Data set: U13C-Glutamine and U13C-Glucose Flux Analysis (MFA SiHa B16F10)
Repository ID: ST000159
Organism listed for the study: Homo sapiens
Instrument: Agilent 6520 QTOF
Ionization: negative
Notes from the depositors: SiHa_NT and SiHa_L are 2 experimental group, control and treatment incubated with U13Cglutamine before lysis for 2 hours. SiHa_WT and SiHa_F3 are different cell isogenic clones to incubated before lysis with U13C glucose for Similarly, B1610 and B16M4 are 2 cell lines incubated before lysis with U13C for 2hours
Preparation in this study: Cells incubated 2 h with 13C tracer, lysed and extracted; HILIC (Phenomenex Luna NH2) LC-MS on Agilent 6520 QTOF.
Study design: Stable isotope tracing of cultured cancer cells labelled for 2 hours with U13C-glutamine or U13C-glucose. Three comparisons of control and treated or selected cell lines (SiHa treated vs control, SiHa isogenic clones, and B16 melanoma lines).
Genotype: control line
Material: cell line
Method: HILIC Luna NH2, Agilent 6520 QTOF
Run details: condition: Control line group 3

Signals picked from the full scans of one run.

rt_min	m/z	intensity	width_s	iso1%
4.89	338.037	1.1e3	42	-
4.91	518.227	3.2e3	48	-
4.91	848.611	3.1e3	32	47
4.91	795.562	1.1e3	12	-
4.92	289.098	2.9e3	11	-
4.92	479.173	1.7e3	48	-
4.94	599.232	3.7e3	92	-
4.94	328.137	2.9e3	5	-
4.94	874.621	2.2e3	30	-
4.94	359.118	1.5e3	32	-
4.94	388.815	1.4e3	54	-
4.94	386.817	1.4e3	72	-
4.94	897.618	1.3e3	34	-
4.94	352.855	1.1e3	57	-
4.96	256.236	1.2e3	41	-
4.97	895.614	3.3e3	35	-
4.97	345.131	2.0e3	21	-
4.97	476.175	1.2e3	23	-
4.97	763.523	1.2e3	18	-
4.99	299.087	2.4e3	21	-
4.99	286.102	1.4e3	99	-
4.99	742.541	1.1e3	12	-
5.01	793.552	3.2e3	43	40
5.01	767.529	1.1e3	30	-
5.02	287.103	1.8e3	36	-
5.02	346.142	1.2e3	20	-
5.02	324.113	1.2e3	9	-
5.04	873.617	3.3e3	31	-
5.04	921.633	2.2e3	34	-
5.04	867.579	2.1e3	67	-
5.04	365.118	1.1e3	11	-
5.04	188.027	1.0e3	21	-
5.06	896.618	2.1e3	35	-
5.06	389.305	1.8e3	16	-
5.06	483.214	1.6e3	61	-
5.06	879.591	1.4e3	32	66
5.06	391.148	1.3e3	36	-
5.07	289.092	3.3e3	9	-
5.07	315.141	2.9e3	33	-
5.07	535.217	1.3e3	49	-
5.07	717.524	1.1e3	49	-
5.09	335.120	3.4e3	37	37
5.09	934.628	1.9e3	27	74
5.09	922.636	1.4e3	37	-
5.11	143.107	3.5e3	49	-
5.11	407.155	2.1e3	50	-
5.11	487.180	1.4e3	11	-
5.11	789.537	1.2e3	16	-
5.11	173.118	1.1e3	23	-
5.11	961.640	1.0e3	8	-
5.12	442.170	2.7e3	71	-
5.12	246.074	2.4e3	48	-
5.12	284.116	1.8e3	52	-
5.12	849.584	1.1e3	24	84
5.14	324.110	2.1e3	53	-
5.14	750.535	1.1e3	35	-
5.16	376.143	2.9e3	44	-
5.16	328.116	2.9e3	24	-
5.16	739.511	1.7e3	33	-
5.16	281.248	1.5e3	20	-
5.16	421.176	1.1e3	19	-
5.17	483.209	1.7e3	16	-
5.17	360.114	1.6e3	11	-
5.17	208.071	1.5e3	45	-
5.17	336.122	1.5e3	19	-
5.19	494.196	3.6e3	29	42
5.19	766.526	2.5e3	52	37
5.19	407.161	2.2e3	21	-
5.21	335.124	2.9e3	24	-
5.21	705.996	1.9e3	6	-
5.21	388.164	1.6e3	38	-
5.21	960.645	1.5e3	30	63
5.21	359.115	1.5e3	18	-
5.21	103.055	1.3e3	39	-
5.21	286.098	1.1e3	14	-
5.22	171.102	2.5e3	55	-
5.22	181.069	1.8e3	19	-
5.22	429.159	1.7e3	29	-
5.22	142.065	1.6e3	40	-
5.22	557.240	1.5e3	46	-
5.22	821.567	1.2e3	20	-
5.22	742.533	1.1e3	68	-
5.24	193.053	3.4e3	100	-
5.24	875.591	1.3e3	56	-
5.26	289.092	3.9e3	7	-
5.26	772.528	3.4e3	38	-
5.26	310.123	3.1e3	42	-
5.26	374.124	1.9e3	46	-
5.26	245.128	1.8e3	39	-
5.26	415.156	1.4e3	41	-
5.26	509.185	1.4e3	36	-
5.26	499.291	1.2e3	40	44
5.27	372.117	2.3e3	25	-
5.27	436.165	1.9e3	62	-
5.27	492.193	1.1e3	38	-
5.27	100.037	1.0e3	47	-
5.29	383.146	2.5e3	38	-
5.29	171.101	2.5e3	29	-
5.29	487.176	2.2e3	27	-
5.31	498.288	3.8e3	43	-
5.31	519.180	3.7e3	40	32
5.31	299.084	2.9e3	43	-
5.31	233.092	2.6e3	54	-
5.31	230.137	1.8e3	44	-
5.31	377.143	1.2e3	8	-
5.32	242.078	1.6e3	18	-
5.32	441.139	1.2e3	10	-
5.34	460.168	2.9e3	40	-
5.34	357.138	1.9e3	34	-
5.34	215.034	1.6e3	80	-
5.34	641.210	1.4e3	23	-
5.34	913.621	1.1e3	18	-
5.36	118.045	3.2e3	12	-
5.36	225.066	2.4e3	52	-
5.36	159.098	1.5e3	37	-
5.37	485.221	1.1e3	34	-
5.37	282.104	1.0e3	24	-
5.39	301.097	3.9e3	52	-
5.39	601.319	1.0e3	7	-
5.41	616.233	3.6e3	41	58
5.41	150.040	3.2e3	55	-
5.41	345.096	2.6e3	14	-
5.42	413.165	1.0e3	9	-
5.44	387.165	2.6e3	57	-
5.46	115.044	2.2e3	16	-
5.46	483.218	1.6e3	27	-
5.46	388.814	1.0e3	61	-
5.47	212.074	1.8e3	44	-
5.49	171.137	1.3e3	8	-
5.49	188.071	1.0e3	16	-
5.49	913.633	1.0e3	16	54
5.52	502.200	2.0e3	60	-
5.52	876.599	1.1e3	65	-
5.54	128.035	2.1e3	62	-
5.54	237.091	1.1e3	25	-
5.56	360.118	1.8e3	48	-
5.57	416.149	1.4e3	11	-
5.59	152.043	3.8e3	87	-
5.59	599.315	3.8e3	75	-
5.59	329.102	1.2e3	12	-
5.59	893.596	1.1e3	32	-
5.61	230.046	1.1e3	24	-
5.64	328.111	2.8e3	8	-
5.64	335.130	2.0e3	12	-
5.64	180.059	1.7e3	39	-
5.64	875.615	1.4e3	5	-
5.66	386.106	1.0e3	26	-
5.67	359.117	1.0e3	13	-
5.71	842.589	3.3e3	75	55
5.71	601.313	1.6e3	29	-
5.71	148.153	1.1e3	14	-
5.72	182.046	1.4e3	5	-
5.74	417.073	1.5e3	50	-
5.74	171.006	1.4e3	18	-
5.74	1152.708	1.3e3	29	-
5.74	386.101	1.3e3	7	-
5.76	661.267	1.7e3	63	-
5.76	598.305	1.2e3	33	-
5.76	161.044	1.2e3	28	-
5.79	208.070	2.0e3	66	-
5.79	1151.707	1.9e3	48	-
5.79	188.032	1.6e3	19	-
5.79	245.125	1.5e3	8	-
5.79	780.548	1.1e3	41	-
5.82	115.044	2.1e3	17	-
5.82	317.121	1.2e3	7	-
5.82	201.038	1.1e3	24	-
5.84	247.042	1.2e3	14	-
5.84	359.114	1.2e3	32	-
5.84	413.167	1.1e3	18	-
5.86	723.515	3.0e3	59	-
5.86	844.581	1.6e3	81	75
5.87	662.235	1.3e3	68	-
5.87	317.127	1.2e3	20	-
5.89	316.133	3.4e3	7	-
5.91	289.056	1.9e3	17	-
5.91	301.098	1.2e3	13	-
5.92	225.073	1.1e3	25	-
5.94	468.155	1.6e3	41	-
5.94	741.525	1.6e3	73	-
5.94	212.076	1.3e3	32	-
5.96	233.089	1.8e3	29	-
5.96	417.077	1.3e3	8	-
5.97	817.579	1.9e3	33	-
5.97	232.923	1.1e3	9	-
6.01	740.522	2.9e3	71	-
6.01	807.566	1.5e3	47	-
6.01	891.588	1.1e3	40	-
6.01	752.537	9.9e2	73	55
6.02	776.572	2.8e3	68	59
6.02	416.144	1.9e3	54	-
6.02	289.080	1.6e3	8	-
6.04	344.095	1.5e3	9	-
6.06	174.955	1.4e3	39	-
6.06	413.172	1.3e3	7	-
6.06	479.171	1.0e3	39	-
6.07	806.563	2.5e3	57	-
6.07	318.100	1.1e3	6	-
6.09	789.583	3.3e3	36	-
6.09	329.096	1.6e3	37	-
